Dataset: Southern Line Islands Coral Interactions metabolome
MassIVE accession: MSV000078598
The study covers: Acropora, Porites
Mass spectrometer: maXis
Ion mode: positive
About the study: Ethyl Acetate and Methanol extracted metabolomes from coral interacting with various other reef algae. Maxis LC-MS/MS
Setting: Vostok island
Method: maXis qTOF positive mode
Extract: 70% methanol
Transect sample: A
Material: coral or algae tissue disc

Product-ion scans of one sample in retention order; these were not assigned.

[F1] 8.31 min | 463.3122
140.996 947
153.055 538
155.004 551
158.899 500
161.066 602
177.124 551
191.071 512
197.024 551
205.180 512
209.079 525
222.191 717
233.130 717
235.082 563
235.110 512
255.963 512
259.170 512
263.120 781
293.118 730
294.872 589
299.180 512
318.037 666
325.262 525
341.144 525
351.176 551
352.183 538
353.222 589
357.236 525
387.341 500
389.212 538
403.244 525
438.298 589
444.337 717
445.255 551
461.282 884
461.314 704
461.362 999

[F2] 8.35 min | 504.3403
108.054 132
123.114 125
190.123 192
200.148 140
207.754 122
208.133 177
216.097 257
218.109 145
226.155 130
232.123 135
234.111 187
236.129 514
237.128 171
249.105 174
254.140 322
255.141 132
290.693 122
323.251 127
330.164 205
332.186 464
333.203 151
333.243 122
388.248 340
388.290 125
390.196 125
392.200 475
393.208 158
443.311 125
443.392 208
444.308 999
444.351 125
444.470 135
445.312 366
501.406 135
502.310 169
502.393 127

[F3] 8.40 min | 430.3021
121.060 346
123.116 258
131.085 245
133.107 265
137.128 286
148.054 265
149.022 299
167.068 346
170.054 299
181.039 299
201.127 367
213.142 367
232.135 306
257.143 265
283.166 258
283.310 306
296.138 346
296.789 272
307.259 353
318.165 999
318.752 265
319.214 299
331.209 258
332.234 353
339.289 367
348.296 265
370.827 360
373.219 381
379.160 299
387.276 279
390.266 272
399.203 251
411.209 286
414.197 326
427.343 245
428.179 245

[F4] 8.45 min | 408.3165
75.066 197
107.100 259
108.045 279
112.999 989
122.059 380
138.055 216
139.147 211
147.058 221
148.111 202
149.096 432
149.119 235
150.088 451
152.067 216
166.122 211
176.110 389
177.116 207
178.120 687
192.134 211
194.123 207
204.113 269
206.151 591
248.131 207
250.179 999
251.183 235
266.175 235
279.231 221
283.113 211
295.205 235
298.232 269
321.266 235
331.227 202
333.253 216
365.372 283
371.215 250
371.240 202
405.307 221

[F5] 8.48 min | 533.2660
107.053 224
119.085 352
125.116 245
126.102 240
133.066 240
153.053 240
166.132 280
233.149 224
276.186 265
309.170 377
331.154 316
347.219 357
354.178 250
362.199 336
379.261 240
419.265 250
423.210 377
445.332 224
458.021 240
466.197 275
472.194 260
472.255 280
472.908 255
474.313 372
480.185 229
489.269 229
500.216 280
502.329 275
515.241 999
516.240 637
517.238 255
530.424 352
531.320 408
531.356 515
531.399 698
531.436 357

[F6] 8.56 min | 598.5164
119.088 421
144.102 275
145.061 253
162.144 297
162.994 241
165.084 253
177.129 236
180.151 286
181.155 617
206.157 258
233.191 286
240.247 247
246.144 331
249.147 303
258.252 253
273.207 247
274.141 415
283.189 999
284.190 511
293.217 247
310.154 247
311.150 275
321.708 309
327.238 326
334.171 253
339.650 269
381.768 303
383.275 241
387.201 258
407.171 258
427.240 258
533.244 241
542.326 415
584.603 241
585.427 258
596.336 264

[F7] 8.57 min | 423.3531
100.990 529
113.000 999
121.103 445
123.081 529
137.056 457
147.125 578
149.029 493
149.138 517
151.148 481
155.026 433
172.113 445
177.092 457
183.026 421
197.072 650
202.122 469
221.074 433
237.116 614
260.174 493
264.128 457
264.203 445
290.168 421
293.138 433
295.206 493
301.149 433
305.207 421
321.183 421
323.162 542
333.236 433
335.216 469
348.262 421
352.875 565
371.226 469
404.328 493
421.251 578
421.316 674
423.353 686

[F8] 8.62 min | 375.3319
54.909 261
98.987 446
110.112 407
121.066 292
123.083 392
137.100 315
149.138 300
171.110 315
179.147 999
180.148 346
201.130 254
203.178 200
217.153 246
218.193 284
219.093 230
228.164 261
239.214 315
247.169 246
263.123 246
265.109 277
274.129 261
278.287 330
286.231 215
294.035 277
297.153 284
317.218 230
319.114 423
321.204 407
321.237 361
331.161 338
335.156 346
335.165 230
335.177 353
351.217 292
353.223 246
373.212 353

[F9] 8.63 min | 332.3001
93.906 547
110.105 697
111.095 848
117.070 829
123.083 999
149.133 622
163.079 999
167.103 773
173.108 999
175.145 622
177.031 641
177.091 848
183.069 603
201.082 302
205.189 641
215.041 697
217.159 528
233.143 716
243.050 754
261.109 697
269.110 679
273.144 584
295.190 886
305.232 716
325.108 584

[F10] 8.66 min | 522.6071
104.112 841
111.083 876
121.060 736
121.104 753
123.041 683
123.109 806
146.099 718
150.103 718
151.124 701
206.114 771
208.151 718
213.107 753
215.099 789
217.194 736
221.110 806
223.110 824
232.132 753
235.095 736
235.153 859
235.205 806
264.131 736
266.001 789
280.119 683
282.290 999
286.312 701
302.848 666
313.197 894
375.074 859
391.265 753
422.220 911
457.037 683
466.059 771
474.292 824
479.268 911
483.295 929
520.299 666

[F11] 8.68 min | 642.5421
123.083 553
137.133 404
145.049 436
152.042 457
181.079 436
235.098 510
246.150 415
249.163 415
257.194 585
262.253 563
263.091 468
265.139 415
267.090 425
268.275 404
271.194 659
275.125 425
283.263 436
293.144 532
302.245 585
308.083 415
321.180 446
333.291 999
342.153 542
347.319 457
349.202 425
349.742 425
353.044 415
375.325 478
403.253 436
453.788 510
487.391 415
552.245 489
555.481 425
572.335 563
584.339 542
584.382 532

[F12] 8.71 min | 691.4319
117.088 320
123.045 432
155.009 376
175.145 336
184.072 591
202.119 328
226.134 360
226.950 328
281.133 312
281.176 400
310.170 336
311.070 408
332.296 312
345.201 695
349.288 312
355.085 320
365.226 312
366.200 408
367.184 336
367.851 352
377.267 320
379.291 639
385.237 999
385.286 328
410.467 328
412.154 392
417.326 320
429.266 352
550.375 400
568.845 320
589.310 384
609.836 320
627.489 352
672.233 320
688.617 320
689.489 544

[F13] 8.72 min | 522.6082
104.087 427
123.115 290
123.136 290
147.120 384
163.114 319
173.021 311
184.894 347
185.140 377
195.104 355
209.088 449
220.929 340
223.106 406
241.247 369
243.165 290
251.124 290
252.890 319
267.152 326
270.316 290
291.114 355
291.227 290
299.215 362
300.211 311
318.663 355
323.130 333
365.287 304
407.191 326
421.251 326
421.300 355
436.488 326
455.256 297
457.208 297
463.206 311
464.518 500
481.248 999
505.613 304
520.315 579

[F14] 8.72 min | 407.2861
94.986 545
97.104 420
113.003 647
121.106 431
155.175 511
157.015 511
158.195 420
173.057 386
181.097 454
183.034 534
187.022 375
214.254 726
229.022 488
230.035 397
238.117 409
258.057 431
295.150 806
296.150 999
297.166 556
303.225 511
309.216 420
317.187 522
318.311 443
319.185 443
321.215 420
332.325 522
344.258 556
347.245 477
349.199 601
351.258 420
365.249 454
388.263 454
404.213 590
405.237 409
405.307 443
407.281 738

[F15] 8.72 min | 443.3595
95.086 130
111.076 150
123.040 147
125.129 123
135.052 130
149.095 137
163.147 161
169.054 130
178.985 137
182.093 150
191.009 123
197.114 144
207.118 198
220.941 133
231.175 137
235.101 140
240.923 144
251.127 130
264.866 120
274.159 130
284.738 164
298.214 150
307.262 144
333.171 147
349.254 133
350.028 171
359.245 120
375.240 133
387.221 154
392.364 150
397.240 130
399.294 127
402.258 123
403.237 205
430.323 123
441.353 999

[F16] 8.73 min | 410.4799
60.977 393
109.063 999
109.103 482
112.043 382
112.998 382
123.061 550
123.078 370
163.149 550
169.160 393
175.095 438
177.134 662
184.058 449
205.121 370
209.082 449
211.150 482
214.250 965
219.102 673
221.119 460
222.132 527
238.113 449
242.290 505
243.133 471
243.284 415
247.088 382
253.194 539
266.040 438
296.032 426
338.196 404
341.240 438
349.258 438
351.172 471
353.286 763
367.248 471
370.225 426
371.153 471
379.330 426

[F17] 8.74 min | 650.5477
95.086 261
123.085 266
136.072 228
151.082 228
165.166 228
167.144 244
173.102 261
179.118 261
211.066 266
238.144 266
243.950 288
254.148 255
265.258 271
291.281 277
311.185 255
323.191 271
325.707 396
362.110 261
366.269 228
374.735 228
382.441 233
405.341 239
406.236 244
419.267 288
432.331 228
480.472 266
507.346 261
519.389 228
577.359 239
588.448 402
589.440 239
591.406 310
595.374 233
647.451 483
647.529 250
650.539 999

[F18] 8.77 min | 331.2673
107.089 999
115.076 550
136.046 815
148.076 591
155.036 815
161.137 571
168.100 835
187.027 448
240.277 693
263.776 795
329.197 367

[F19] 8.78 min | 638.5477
111.116 270
122.115 270
151.109 270
171.063 423
175.132 259
177.161 282
181.156 253
191.187 270
195.098 253
223.151 300
226.966 253
233.109 253
251.091 441
253.105 394
262.046 259
266.259 276
278.170 259
293.182 270
297.206 999
303.059 264
320.152 529
363.209 306
366.893 276
388.349 270
397.327 264
404.256 300
410.967 311
451.501 294
457.267 264
575.419 329
576.367 647
619.571 264
628.376 282
635.385 741
636.334 682
636.389 617

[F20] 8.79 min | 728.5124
115.074 305
173.091 324
179.100 266
185.108 273
186.124 305
208.130 389
245.158 292
257.226 266
273.184 298
275.092 331
276.166 376
283.182 279
288.167 422
319.171 273
321.311 260
334.294 260
346.159 260
350.184 292
351.340 266
375.163 285
387.330 279
388.231 324
389.193 351
389.307 266
417.985 428
447.294 324
546.869 344
568.664 312
584.338 357
592.812 305
611.409 285
724.480 305
725.403 273
725.501 285
726.555 305
728.509 999

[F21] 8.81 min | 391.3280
107.044 301
109.063 207
123.084 301
125.096 266
149.025 520
154.019 236
161.142 301
165.094 319
167.067 207
174.095 219
179.144 278
189.085 225
189.156 225
191.060 325
194.076 189
204.095 254
207.103 225
220.935 230
233.121 278
253.089 236
261.144 225
263.120 213
279.164 290
287.026 201
288.154 230
291.158 207
305.127 207
309.205 201
319.213 296
336.236 213
338.755 201
359.742 260
373.207 230
373.237 260
389.247 999
389.306 219

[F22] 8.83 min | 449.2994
109.101 310
112.119 316
137.096 228
149.092 259
149.129 322
151.116 234
153.053 272
155.106 266
178.985 278
179.106 341
188.107 278
191.077 253
193.110 278
193.157 272
207.101 240
214.251 348
221.075 228
247.213 278
256.888 253
263.152 278
275.241 285
282.132 228
303.243 367
305.208 247
337.156 291
337.271 272
375.337 297
390.333 240
402.390 291
407.184 285
429.292 228
446.420 240
447.233 291
447.288 999
447.360 247
447.389 373

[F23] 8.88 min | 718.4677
128.056 559
133.085 533
175.134 626
181.168 599
209.074 519
215.143 519
226.948 999
249.107 559
275.106 559
279.126 732
291.210 573
292.151 533
294.179 626
295.119 546
296.128 519
320.086 586
327.179 519
336.277 533
357.275 599
360.181 559
362.974 586
373.204 559
377.186 546
399.211 533
409.972 626
410.480 519
446.372 519
447.329 519
494.292 559
513.261 599
528.324 706
588.427 626
661.461 559
715.447 706
716.405 559
716.446 586

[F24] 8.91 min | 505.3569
95.092 319
107.967 305
136.084 326
137.096 319
158.969 298
163.149 291
167.024 418
223.098 319
263.156 404
279.068 305
281.280 440
282.306 291
282.339 312
291.118 298
307.189 291
313.095 326
320.268 305
321.216 326
333.258 305
375.333 319
387.225 418
393.216 546
415.278 319
417.209 312
417.351 489
419.211 312
445.253 319
453.228 291
479.353 326
489.256 305
502.365 319
502.396 567
503.276 645
503.339 602
503.359 489
503.404 999

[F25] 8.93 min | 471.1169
109.101 68
116.054 409
117.055 70
123.123 79
128.144 87
143.110 63
144.004 77
165.207 123
172.085 65
172.116 999
173.122 131
174.114 103
193.121 65
193.155 77
207.147 63
219.179 79
220.067 66
235.123 77
248.131 85
268.026 109
270.962 68
279.081 114
293.142 76
293.169 87
294.039 74
317.243 74
335.183 81
347.164 76
371.364 66
386.293 66
387.248 66
403.289 66
413.339 76
429.250 68
467.720 70
469.344 79

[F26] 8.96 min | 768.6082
164.147 118
168.083 102
171.068 121
179.148 118
184.074 999
207.104 107
211.793 107
226.955 174
235.135 104
257.156 137
323.184 99
329.143 107
367.319 129
381.271 110
389.279 110
419.305 169
421.337 123
423.275 252
423.328 123
433.367 123
443.301 115
449.280 104
458.315 112
479.248 110
483.220 110
500.372 110
511.560 107
525.277 104
583.363 121
585.523 134
597.392 131
637.289 104
670.036 123
708.438 112
733.635 118
766.459 179

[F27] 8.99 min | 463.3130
109.101 264
113.021 308
123.118 264
128.975 314
136.928 251
141.056 427
149.024 245
156.970 226
157.053 283
182.050 245
184.975 245
233.113 251
237.043 283
245.158 251
297.249 251
303.229 245
333.189 440
349.154 245
351.176 999
352.102 283
352.182 842
360.189 283
363.164 283
363.221 289
371.226 239
373.242 327
389.240 239
389.354 283
397.955 233
402.342 264
403.323 339
420.308 233
448.352 258
455.741 308
461.326 478
461.409 239

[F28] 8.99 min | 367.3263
86.924 699
105.071 466
109.105 999
110.062 749
113.061 666
123.054 233
123.123 283
127.040 599
135.115 616
137.058 516
149.129 583
151.077 649
152.114 483
161.097 699
169.049 849
170.067 633
177.044 799
179.148 533
193.085 616
206.108 633
209.079 716
219.099 633
241.019 649
257.079 450
280.303 716
286.174 583
289.189 916
301.132 682
315.222 533
320.324 350
322.179 333
336.054 699
348.173 416
353.059 500
353.242 266
365.199 450

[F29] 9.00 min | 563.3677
121.103 120
123.096 114
137.133 192
151.078 124
161.132 111
165.092 111
170.101 91
179.073 237
197.079 580
198.084 192
209.088 91
217.103 91
234.129 91
236.130 196
251.131 111
252.217 101
257.115 118
354.897 103
367.313 107
391.205 126
443.309 122
448.255 231
451.232 258
468.395 114
503.242 147
503.331 145
517.383 95
531.244 149
547.951 105
560.388 260
560.424 109
560.432 206
560.847 101
561.297 161
561.399 305
563.361 999

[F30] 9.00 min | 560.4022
123.043 203
133.064 183
177.088 297
179.074 351
179.111 195
194.105 183
197.079 671
207.144 191
217.086 172
227.087 183
232.132 172
236.133 304
237.092 180
262.185 230
275.105 183
288.922 176
289.934 172
291.220 176
295.180 180
321.169 176
331.187 183
387.330 215
391.202 226
431.357 191
446.250 281
448.266 343
449.271 176
451.230 254
473.412 238
484.294 176
501.317 191
503.269 172
503.330 316
504.345 289
558.374 999
558.563 273
